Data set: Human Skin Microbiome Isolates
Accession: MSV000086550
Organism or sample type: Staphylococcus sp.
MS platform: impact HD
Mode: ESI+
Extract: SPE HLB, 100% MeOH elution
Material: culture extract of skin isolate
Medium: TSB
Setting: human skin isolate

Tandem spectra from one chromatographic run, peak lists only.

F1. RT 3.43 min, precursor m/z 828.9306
[226.102,15]
[244.114,23]
[323.161,6]
[341.172,100]
[342.175,19]
[395.222,6]
[406.202,7]
[434.198,19]
[435.200,5]
[436.250,7]
[488.247,6]
[526.267,11]
[531.254,9]
[616.345,6]
[644.341,11]
[645.343,10]
[673.339,23]
[674.342,10]

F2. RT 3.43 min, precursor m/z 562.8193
[70.030,17]
[120.053,22]
[171.127,33]
[183.130,10]
[195.093,8]
[199.125,39]
[209.075,9]
[217.116,13]
[227.087,12]
[229.138,13]
[245.098,100]
[246.102,10]
[263.123,9]
[342.172,24]
[427.264,9]
[455.261,22]
[456.266,11]
[472.288,11]

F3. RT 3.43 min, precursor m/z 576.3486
[70.030,48]
[86.064,42]
[120.054,30]
[183.128,42]
[211.127,32]
[217.116,19]
[229.138,100]
[231.154,53]
[263.125,48]
[360.181,29]
[390.722,36]
[391.223,17]
[404.718,69]
[405.220,47]
[447.264,19]
[461.265,27]
[574.320,18]
[574.355,26]

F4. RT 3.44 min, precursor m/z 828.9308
[226.102,17]
[244.114,25]
[323.161,7]
[341.172,100]
[342.175,19]
[395.222,7]
[406.203,7]
[434.198,20]
[435.201,5]
[436.250,7]
[488.247,5]
[526.267,12]
[531.254,9]
[616.345,6]
[644.341,10]
[645.344,11]
[673.339,23]
[674.342,10]

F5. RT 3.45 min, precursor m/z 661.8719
[70.030,4]
[245.098,100]
[246.101,13]
[296.185,5]
[297.176,4]
[298.164,10]
[342.172,7]
[355.152,5]
[360.184,5]
[397.238,17]
[398.241,4]
[455.261,9]
[496.310,19]
[497.313,6]
[583.323,20]
[584.326,8]

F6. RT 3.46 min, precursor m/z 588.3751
[70.030,10]
[86.064,8]
[120.053,6]
[183.129,38]
[184.132,4]
[211.126,54]
[212.129,7]
[217.116,11]
[245.113,16]
[263.125,100]
[264.128,17]
[324.217,14]
[358.203,8]
[376.215,6]
[586.359,13]
[588.373,4]

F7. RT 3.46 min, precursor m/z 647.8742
[70.030,6]
[155.058,5]
[169.111,4]
[183.128,10]
[195.093,4]
[197.109,5]
[211.126,12]
[229.138,9]
[263.125,54]
[264.128,8]
[296.186,5]
[312.180,5]
[360.183,100]
[361.186,23]
[440.245,5]
[523.285,7]
[541.297,12]

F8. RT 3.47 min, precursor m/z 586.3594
[70.030,10]
[86.064,7]
[183.129,36]
[184.132,5]
[211.126,49]
[212.129,7]
[217.116,4]
[263.125,100]
[264.128,19]
[306.206,4]
[324.218,11]
[376.215,6]
[586.359,12]

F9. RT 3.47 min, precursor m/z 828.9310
[226.102,16]
[244.114,24]
[323.161,7]
[341.172,100]
[342.175,20]
[395.222,7]
[406.202,7]
[434.198,20]
[435.200,5]
[436.250,7]
[488.246,6]
[526.268,11]
[531.254,9]
[616.346,7]
[644.341,12]
[645.344,10]
[673.339,24]
[674.342,10]

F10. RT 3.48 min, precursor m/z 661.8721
[70.030,11]
[86.064,8]
[120.053,7]
[183.128,9]
[211.126,6]
[229.137,23]
[245.098,100]
[246.101,11]
[263.125,11]
[298.165,10]
[342.171,9]
[360.183,18]
[361.184,7]
[397.237,17]
[455.260,8]
[496.310,16]
[583.323,14]
[584.318,8]

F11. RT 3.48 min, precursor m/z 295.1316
[103.025,7]
[113.006,10]
[120.053,100]
[121.056,7]
[130.039,16]
[131.046,6]
[222.110,18]

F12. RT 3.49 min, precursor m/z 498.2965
[70.030,29]
[86.064,29]
[116.043,82]
[120.053,100]
[169.113,25]
[171.127,61]
[195.092,24]
[197.109,28]
[199.124,66]
[217.116,27]
[227.086,37]
[229.138,29]
[245.113,32]
[342.173,65]
[407.188,28]
[427.264,24]
[429.201,45]
[455.260,43]

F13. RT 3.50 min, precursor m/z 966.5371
[263.125,13]
[360.183,100]
[361.186,22]
[381.206,5]
[409.202,15]
[480.278,5]
[508.274,21]
[509.277,5]
[607.345,9]

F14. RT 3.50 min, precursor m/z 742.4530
[127.060,16]
[155.058,43]
[183.129,69]
[211.126,92]
[231.154,33]
[284.127,23]
[302.139,25]
[324.218,46]
[371.202,16]
[399.196,30]
[441.302,100]
[442.306,28]
[484.289,29]
[512.284,34]
[597.376,21]
[625.371,39]
[626.375,17]
[742.453,51]

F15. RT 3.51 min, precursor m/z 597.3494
[86.064,29]
[101.041,21]
[116.043,66]
[197.110,21]
[226.101,49]
[227.086,53]
[242.134,25]
[296.185,22]
[297.175,27]
[298.165,46]
[342.172,54]
[345.703,20]
[397.238,74]
[455.260,41]
[496.310,100]
[497.313,30]
[583.324,37]
[593.364,24]

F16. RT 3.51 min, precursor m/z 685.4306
[70.030,10]
[86.064,19]
[183.129,82]
[185.144,24]
[211.126,100]
[212.129,15]
[213.141,11]
[217.116,36]
[231.154,46]
[245.113,57]
[324.218,44]
[342.172,26]
[441.302,65]
[442.306,18]
[455.261,28]
[510.801,15]
[568.347,16]
[685.430,31]

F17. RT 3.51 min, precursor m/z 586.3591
[70.030,15]
[86.064,8]
[120.053,7]
[155.058,6]
[169.111,6]
[183.129,40]
[184.132,5]
[197.110,6]
[211.126,52]
[212.129,7]
[217.116,6]
[229.138,5]
[245.106,7]
[263.125,100]
[264.128,17]
[324.219,9]
[376.215,5]
[586.359,10]

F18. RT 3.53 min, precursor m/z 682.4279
[86.064,43]
[183.129,65]
[185.145,72]
[211.126,96]
[213.142,38]
[229.138,38]
[231.154,98]
[245.113,39]
[324.218,50]
[441.303,100]
[455.261,33]
[461.265,26]
[510.801,68]
[511.302,46]
[567.344,47]
[567.845,34]
[568.347,32]
[623.888,24]

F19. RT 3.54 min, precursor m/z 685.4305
[70.030,22]
[86.064,58]
[183.129,97]
[185.144,78]
[211.126,100]
[213.142,35]
[217.116,34]
[231.154,81]
[245.113,46]
[324.218,38]
[342.173,22]
[404.720,23]
[441.302,56]
[455.260,20]
[510.799,43]
[511.302,28]
[567.343,20]
[685.429,22]

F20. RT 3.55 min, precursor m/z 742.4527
[127.060,19]
[155.058,50]
[183.128,80]
[211.126,100]
[231.154,33]
[245.113,15]
[284.126,26]
[302.138,24]
[324.218,43]
[371.201,17]
[399.196,26]
[441.302,79]
[442.306,22]
[484.288,25]
[512.284,26]
[597.375,17]
[625.371,28]
[742.452,35]

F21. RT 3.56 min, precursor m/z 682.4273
[70.030,30]
[86.064,59]
[183.129,71]
[185.145,89]
[211.126,95]
[213.141,39]
[229.138,70]
[231.154,100]
[245.113,38]
[324.217,47]
[360.182,32]
[404.720,28]
[441.301,95]
[455.260,27]
[510.799,64]
[511.300,50]
[567.344,36]
[567.846,28]

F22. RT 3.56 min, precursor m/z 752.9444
[263.125,29]
[264.128,5]
[360.183,100]
[361.186,24]
[751.438,6]

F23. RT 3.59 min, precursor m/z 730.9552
[70.030,15]
[169.112,100]
[197.109,76]
[211.126,17]
[231.154,27]
[245.098,37]
[310.201,18]
[381.206,21]
[409.201,38]
[441.301,15]
[508.275,33]
[510.801,15]
[559.328,30]
[559.829,22]
[615.871,32]
[616.374,29]
[672.914,15]
[730.955,47]

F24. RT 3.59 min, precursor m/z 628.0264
[70.030,21]
[86.064,53]
[118.059,14]
[136.050,100]
[169.111,36]
[181.077,59]
[183.128,26]
[197.109,27]
[211.126,19]
[229.138,30]
[231.154,68]
[232.157,12]
[258.094,17]
[275.088,24]
[292.117,88]
[293.118,18]
[421.166,52]
[422.167,13]

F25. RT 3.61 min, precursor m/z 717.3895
[169.112,20]
[189.067,7]
[245.098,100]
[246.101,13]
[310.129,16]
[342.172,13]
[381.206,26]
[409.202,56]
[410.205,15]
[455.261,17]
[472.287,7]
[480.278,14]
[508.274,51]
[509.277,15]
[583.323,53]
[584.325,20]
[607.345,16]
[682.394,8]

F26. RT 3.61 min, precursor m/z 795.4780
[86.064,41]
[183.129,39]
[189.067,40]
[199.089,30]
[211.126,48]
[227.086,26]
[231.154,74]
[280.152,49]
[308.149,25]
[326.161,43]
[360.183,25]
[393.242,34]
[421.239,26]
[439.249,33]
[441.302,54]
[478.262,32]
[680.395,29]
[795.478,100]

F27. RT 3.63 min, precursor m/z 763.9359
[70.030,6]
[86.064,5]
[126.028,5]
[183.129,22]
[189.067,6]
[211.126,22]
[263.125,29]
[264.129,5]
[308.185,5]
[360.183,100]
[361.186,24]
[382.167,6]
[658.866,5]
[707.393,49]
[707.894,43]
[708.395,22]
[708.896,7]
[763.936,29]

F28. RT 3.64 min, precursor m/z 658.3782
[70.030,11]
[120.054,8]
[169.111,7]
[183.129,6]
[195.093,6]
[211.126,8]
[217.116,8]
[245.098,100]
[246.102,14]
[342.171,23]
[427.265,9]
[455.261,21]
[472.288,9]
[486.268,7]
[555.328,7]
[583.323,38]
[584.325,16]
[638.352,8]

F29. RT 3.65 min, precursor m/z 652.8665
[116.043,39]
[169.112,50]
[226.102,18]
[227.086,23]
[245.110,17]
[310.129,38]
[342.172,41]
[381.206,54]
[409.202,100]
[410.205,24]
[427.265,17]
[455.261,45]
[480.278,24]
[508.274,75]
[509.277,23]
[583.323,69]
[584.326,24]
[607.344,22]

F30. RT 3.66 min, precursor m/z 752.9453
[263.125,31]
[264.128,5]
[360.183,100]
[361.186,24]
[751.438,5]

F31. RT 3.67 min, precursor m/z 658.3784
[70.030,12]
[86.064,7]
[120.054,10]
[169.112,10]
[211.126,10]
[217.116,10]
[245.098,100]
[246.102,13]
[342.172,24]
[427.263,9]
[455.260,23]
[456.263,6]
[472.287,10]
[486.268,8]
[555.328,7]
[583.322,37]
[584.324,16]
[638.351,7]

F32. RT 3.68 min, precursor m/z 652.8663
[116.043,44]
[169.111,44]
[197.110,17]
[226.102,17]
[227.086,21]
[245.104,23]
[310.129,36]
[342.172,44]
[381.205,48]
[409.201,100]
[410.204,20]
[455.261,43]
[480.278,21]
[508.274,65]
[509.277,21]
[583.323,69]
[584.322,22]
[607.344,19]

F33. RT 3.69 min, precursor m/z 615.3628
[70.030,27]
[116.043,84]
[120.053,40]
[183.128,25]
[195.093,25]
[197.110,24]
[211.126,34]
[217.116,35]
[226.102,30]
[227.086,47]
[245.113,37]
[342.172,100]
[427.267,37]
[455.261,65]
[456.264,25]
[472.288,24]
[583.324,86]
[584.325,34]

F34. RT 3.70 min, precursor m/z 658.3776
[70.030,16]
[86.065,13]
[120.054,16]
[169.112,12]
[183.129,12]
[189.067,23]
[211.127,12]
[217.118,9]
[229.138,18]
[245.098,100]
[246.102,17]
[342.172,21]
[360.184,10]
[427.265,9]
[455.260,18]
[472.287,9]
[583.323,35]
[584.324,16]

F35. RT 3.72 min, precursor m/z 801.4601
[86.065,21]
[169.111,73]
[183.129,40]
[189.067,38]
[197.108,17]
[211.127,52]
[229.138,27]
[263.125,14]
[338.125,49]
[342.229,55]
[360.183,20]
[409.202,50]
[410.207,19]
[437.197,100]
[438.198,31]
[449.233,34]
[550.287,30]
[681.421,14]

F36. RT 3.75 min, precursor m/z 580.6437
[70.030,49]
[84.012,22]
[86.064,86]
[118.059,35]
[167.058,30]
[169.112,100]
[195.057,28]
[197.110,34]
[213.069,32]
[229.139,18]
[231.154,55]
[241.066,26]
[338.125,27]
[409.201,19]
[424.209,40]
[499.245,21]
[500.282,33]
[500.950,19]

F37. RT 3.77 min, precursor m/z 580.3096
[70.030,43]
[84.012,15]
[86.064,71]
[118.059,26]
[167.060,21]
[169.112,100]
[170.113,16]
[183.129,20]
[195.059,22]
[197.109,29]
[213.069,29]
[231.154,43]
[241.066,18]
[338.125,22]
[424.207,38]
[478.229,17]
[500.285,28]
[514.267,14]

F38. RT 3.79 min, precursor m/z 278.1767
[91.023,49]
[105.040,59]
[115.026,15]
[117.042,68]
[129.044,26]
[155.062,42]
[178.057,30]
[179.064,40]
[191.066,100]
[192.071,28]
[193.081,18]
[203.067,37]
[204.074,31]
[205.082,65]
[218.091,75]
[219.095,13]
[233.116,85]
[278.177,38]

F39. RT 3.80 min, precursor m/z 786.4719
[86.064,43]
[183.129,55]
[211.126,66]
[231.154,100]
[280.152,24]
[324.217,37]
[344.152,22]
[393.242,37]
[421.238,30]
[441.302,90]
[442.305,23]
[478.262,40]
[552.320,19]
[566.318,29]
[566.820,22]
[614.845,27]
[615.347,22]
[671.888,17]

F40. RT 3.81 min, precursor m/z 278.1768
[91.023,45]
[105.040,58]
[115.026,14]
[117.042,66]
[129.043,22]
[155.062,39]
[178.056,29]
[179.064,36]
[191.065,100]
[192.071,26]
[193.080,16]
[203.067,30]
[204.074,34]
[205.082,57]
[218.091,69]
[233.116,74]
[234.119,12]
[278.176,32]

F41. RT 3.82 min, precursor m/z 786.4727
[70.030,27]
[86.064,53]
[183.128,61]
[189.067,40]
[211.126,66]
[231.154,100]
[263.125,19]
[280.153,24]
[324.219,35]
[344.151,21]
[360.183,40]
[393.243,40]
[421.238,30]
[441.302,70]
[442.306,20]
[478.263,39]
[566.318,27]
[566.819,22]

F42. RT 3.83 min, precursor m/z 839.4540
[169.112,18]
[227.086,23]
[263.128,13]
[310.129,17]
[340.177,12]
[381.206,33]
[409.202,86]
[410.205,20]
[455.261,14]
[480.278,23]
[489.234,30]
[508.274,100]
[509.277,31]
[583.324,50]
[584.326,20]
[607.345,42]
[608.348,18]
[809.423,11]

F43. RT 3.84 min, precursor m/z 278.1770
[91.022,35]
[105.040,58]
[117.042,68]
[155.062,38]
[178.057,24]
[179.064,31]
[191.065,100]
[192.073,26]
[203.067,32]
[204.074,32]
[205.057,19]
[205.082,52]
[218.091,52]
[233.054,18]
[233.116,65]
[234.117,14]
[251.067,86]
[278.177,33]

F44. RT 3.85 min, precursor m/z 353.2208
[84.046,2]
[86.064,2]
[120.058,3]
[148.989,2]
[158.076,2]
[167.037,2]
[169.053,2]
[169.113,2]
[195.077,3]
[197.107,2]
[198.138,3]
[215.166,2]
[229.045,4]
[247.108,2]
[333.202,2]
[351.168,9]
[351.204,33]
[353.220,100]

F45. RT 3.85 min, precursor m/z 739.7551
[86.064,43]
[150.034,46]
[183.129,23]
[189.067,86]
[199.089,36]
[211.126,31]
[227.086,83]
[229.138,21]
[245.113,21]
[263.127,42]
[340.176,23]
[342.172,31]
[455.260,37]
[489.237,34]
[583.322,100]
[584.326,36]
[718.866,20]
[736.409,29]

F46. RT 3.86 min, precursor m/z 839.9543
[169.111,21]
[227.086,24]
[263.127,18]
[310.129,19]
[340.177,11]
[342.172,12]
[381.206,34]
[409.201,83]
[410.204,20]
[455.260,11]
[480.278,23]
[489.234,29]
[508.273,100]
[509.277,29]
[583.323,42]
[584.325,19]
[607.345,36]
[608.347,15]

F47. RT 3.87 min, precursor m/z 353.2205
[70.032,7]
[84.048,11]
[93.039,8]
[95.053,6]
[107.055,6]
[110.041,8]
[112.057,9]
[120.053,14]
[179.096,7]
[183.094,11]
[195.074,9]
[235.089,12]
[251.110,6]
[268.156,6]
[308.120,8]
[333.192,7]
[351.205,82]
[353.220,100]

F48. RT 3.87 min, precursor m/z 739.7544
[70.030,26]
[86.065,35]
[120.053,23]
[150.035,25]
[189.067,100]
[199.090,21]
[211.126,26]
[227.086,48]
[229.138,29]
[263.127,38]
[342.171,22]
[455.260,23]
[489.237,24]
[583.321,70]
[584.324,31]
[718.361,31]
[718.866,20]
[736.413,45]

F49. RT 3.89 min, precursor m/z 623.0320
[189.067,20]
[287.935,5]
[289.930,7]
[331.944,10]
[351.950,8]
[393.962,20]
[395.958,5]
[413.970,13]
[415.967,13]
[455.983,18]
[457.979,6]
[475.989,21]
[477.985,38]
[478.979,5]
[540.004,100]
[541.006,8]
[558.014,31]
[623.031,98]

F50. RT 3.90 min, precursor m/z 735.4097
[86.028,7]
[86.064,12]
[120.053,9]
[132.038,6]
[169.111,5]
[171.054,6]
[183.129,6]
[189.067,100]
[190.071,9]
[227.084,7]
[229.138,10]
[263.125,11]
[488.251,5]
[601.332,6]
[636.336,5]
[644.010,29]
[680.398,6]
[735.408,32]

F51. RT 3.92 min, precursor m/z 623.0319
[189.067,9]
[289.930,7]
[329.948,5]
[331.944,10]
[351.951,7]
[353.947,4]
[393.963,19]
[395.959,4]
[413.970,15]
[415.966,12]
[455.982,18]
[457.980,6]
[475.989,20]
[477.985,37]
[540.004,100]
[541.007,9]
[558.015,31]
[623.032,99]

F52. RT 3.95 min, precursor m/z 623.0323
[125.964,6]
[171.056,6]
[189.067,31]
[289.929,6]
[318.133,4]
[331.943,10]
[351.952,7]
[393.964,20]
[413.970,13]
[415.966,14]
[455.982,17]
[457.979,5]
[475.989,18]
[477.985,36]
[540.005,94]
[541.007,9]
[558.015,28]
[623.032,100]

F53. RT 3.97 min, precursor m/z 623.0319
[189.066,16]
[289.931,6]
[329.946,5]
[331.944,10]
[351.951,7]
[353.948,5]
[373.954,4]
[393.963,20]
[413.969,10]
[415.966,13]
[455.983,18]
[457.979,6]
[475.989,19]
[477.985,36]
[540.003,97]
[541.006,9]
[558.014,31]
[623.031,100]

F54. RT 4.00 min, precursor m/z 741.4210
[227.101,11]
[231.153,5]
[255.098,48]
[256.101,8]
[283.095,100]
[284.098,20]
[380.152,90]
[381.156,24]
[465.245,9]
[493.240,25]
[494.244,8]
[606.327,4]

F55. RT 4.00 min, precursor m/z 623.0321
[189.067,4]
[289.931,6]
[331.944,11]
[351.951,8]
[353.946,5]
[373.956,4]
[393.964,19]
[413.970,15]
[415.966,14]
[455.983,19]
[457.979,7]
[475.989,20]
[477.985,37]
[540.004,98]
[541.006,10]
[558.015,31]
[623.032,100]

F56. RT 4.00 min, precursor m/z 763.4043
[189.067,3]
[255.098,2]
[283.094,4]
[364.212,4]
[380.152,3]
[463.285,20]
[464.286,4]
[532.252,2]
[551.247,2]
[618.325,3]
[646.322,7]
[647.327,2]
[664.332,15]
[665.335,6]
[717.399,2]
[745.393,11]
[746.392,4]
[763.402,100]

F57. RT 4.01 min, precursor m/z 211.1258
[70.030,30]
[86.064,22]
[98.030,54]
[114.063,29]
[138.103,48]
[140.026,9]
[153.044,9]
[154.049,60]
[155.132,13]
[167.040,20]
[168.044,11]
[169.054,100]
[170.056,8]
[183.128,39]
[185.050,10]
[193.057,73]
[194.098,8]
[211.126,66]

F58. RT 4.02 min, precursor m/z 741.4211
[227.101,12]
[231.154,5]
[255.098,53]
[256.102,9]
[283.094,100]
[284.098,19]
[380.152,89]
[381.156,24]
[465.245,8]
[493.241,21]
[494.244,7]

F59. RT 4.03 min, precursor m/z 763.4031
[86.064,3]
[189.067,4]
[263.124,2]
[283.095,4]
[360.182,2]
[364.212,5]
[380.154,3]
[463.285,21]
[464.287,6]
[551.244,2]
[618.326,3]
[646.322,6]
[647.328,2]
[664.332,13]
[665.336,5]
[745.390,12]
[746.395,6]
[763.403,100]

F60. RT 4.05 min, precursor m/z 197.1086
[70.031,62]
[72.046,23]
[98.029,58]
[99.033,6]
[100.046,8]
[109.047,7]
[111.999,10]
[124.085,39]
[126.005,8]
[126.051,6]
[141.113,7]
[149.083,8]
[153.043,18]
[154.051,100]
[169.113,22]
[180.083,8]
[195.093,5]
[197.106,53]

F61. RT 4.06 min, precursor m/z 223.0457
[130.976,5]
[150.999,7]
[169.012,11]
[190.980,64]
[191.984,7]
[192.979,7]
[196.958,5]
[207.014,89]
[208.014,7]
[208.993,100]
[209.993,17]
[210.988,6]
[214.967,6]

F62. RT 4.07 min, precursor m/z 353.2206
[117.029,4]
[130.973,3]
[136.052,2]
[160.089,3]
[193.077,21]
[198.146,2]
[203.090,3]
[208.093,21]
[209.096,3]
[223.031,4]
[235.152,3]
[254.103,20]
[255.104,4]
[259.153,7]
[306.193,4]
[335.209,11]
[351.204,20]
[353.220,100]

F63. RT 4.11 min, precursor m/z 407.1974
[86.064,1]
[129.078,1]
[153.026,1]
[170.033,1]
[211.128,1]
[244.025,1]
[263.067,1]
[308.113,1]
[333.165,1]
[350.126,1]
[351.132,17]
[352.135,4]
[369.187,1]
[405.217,2]
[405.253,2]
[407.197,100]

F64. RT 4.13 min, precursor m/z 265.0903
[84.047,11]
[92.988,6]
[120.054,5]
[128.091,6]
[130.975,11]
[131.062,3]
[140.059,4]
[142.978,6]
[148.986,9]
[153.109,4]
[160.987,6]
[167.000,10]
[179.001,5]
[196.067,4]
[197.159,6]
[198.142,13]
[231.040,4]
[265.091,100]

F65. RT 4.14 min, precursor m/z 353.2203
[86.027,3]
[91.023,3]
[98.028,4]
[107.057,3]
[124.049,5]
[124.961,3]
[130.977,5]
[143.059,3]
[157.075,3]
[159.091,11]
[185.114,7]
[198.071,3]
[249.094,4]
[267.104,9]
[270.171,4]
[335.208,14]
[351.203,29]
[353.220,100]

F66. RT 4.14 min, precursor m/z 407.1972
[110.043,3]
[113.031,2]
[120.053,5]
[129.077,3]
[136.049,3]
[148.989,3]
[170.037,2]
[197.108,3]
[263.067,2]
[335.049,2]
[337.039,2]
[351.132,14]
[352.135,3]
[369.190,3]
[391.325,2]
[405.214,6]
[405.252,8]
[407.195,100]

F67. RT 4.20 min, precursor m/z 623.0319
[269.924,4]
[287.934,4]
[289.930,7]
[290.915,5]
[331.944,12]
[351.950,9]
[353.947,5]
[393.963,24]
[413.970,15]
[415.966,14]
[455.984,18]
[457.978,7]
[475.990,22]
[477.985,38]
[540.003,100]
[541.006,10]
[558.015,31]
[623.032,96]

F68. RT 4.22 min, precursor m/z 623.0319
[269.922,4]
[289.931,6]
[329.948,4]
[331.944,10]
[351.951,7]
[353.946,5]
[393.963,21]
[413.970,13]
[415.965,13]
[455.983,20]
[457.978,6]
[475.989,20]
[477.984,39]
[540.003,100]
[541.005,9]
[558.014,33]
[623.031,96]

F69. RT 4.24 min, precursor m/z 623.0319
[269.924,5]
[287.936,4]
[289.930,8]
[329.948,5]
[331.944,11]
[351.951,8]
[393.963,23]
[395.959,5]
[413.970,16]
[415.966,14]
[455.983,20]
[457.978,7]
[475.990,22]
[477.985,42]
[540.004,100]
[541.006,11]
[558.014,33]
[623.031,91]

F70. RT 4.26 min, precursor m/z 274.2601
[88.043,10]
[105.041,6]
[106.059,7]
[117.040,7]
[130.977,7]
[148.989,8]
[155.064,9]
[204.066,5]
[212.218,8]
[256.249,23]
[274.260,100]

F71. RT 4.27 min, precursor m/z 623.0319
[269.923,5]
[287.935,4]
[289.931,6]
[331.944,12]
[351.950,9]
[353.947,4]
[373.955,4]
[393.964,22]
[413.970,12]
[415.966,11]
[455.982,19]
[457.981,6]
[475.990,20]
[477.984,36]
[540.004,93]
[541.008,10]
[558.016,31]
[623.032,100]

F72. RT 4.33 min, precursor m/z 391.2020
[239.999,7]
[258.004,4]
[389.212,100]

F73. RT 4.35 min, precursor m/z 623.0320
[269.924,4]
[287.936,5]
[289.930,6]
[329.949,5]
[331.943,12]
[351.950,10]
[353.946,5]
[393.964,24]
[413.970,16]
[415.965,13]
[455.983,18]
[457.979,5]
[475.989,24]
[477.985,41]
[540.004,100]
[541.008,9]
[558.015,30]
[623.031,93]

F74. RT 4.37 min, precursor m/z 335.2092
[148.986,7]
[165.104,2]
[174.106,12]
[220.113,6]
[277.161,3]
[303.122,2]
[317.196,9]
[333.193,10]
[335.210,100]
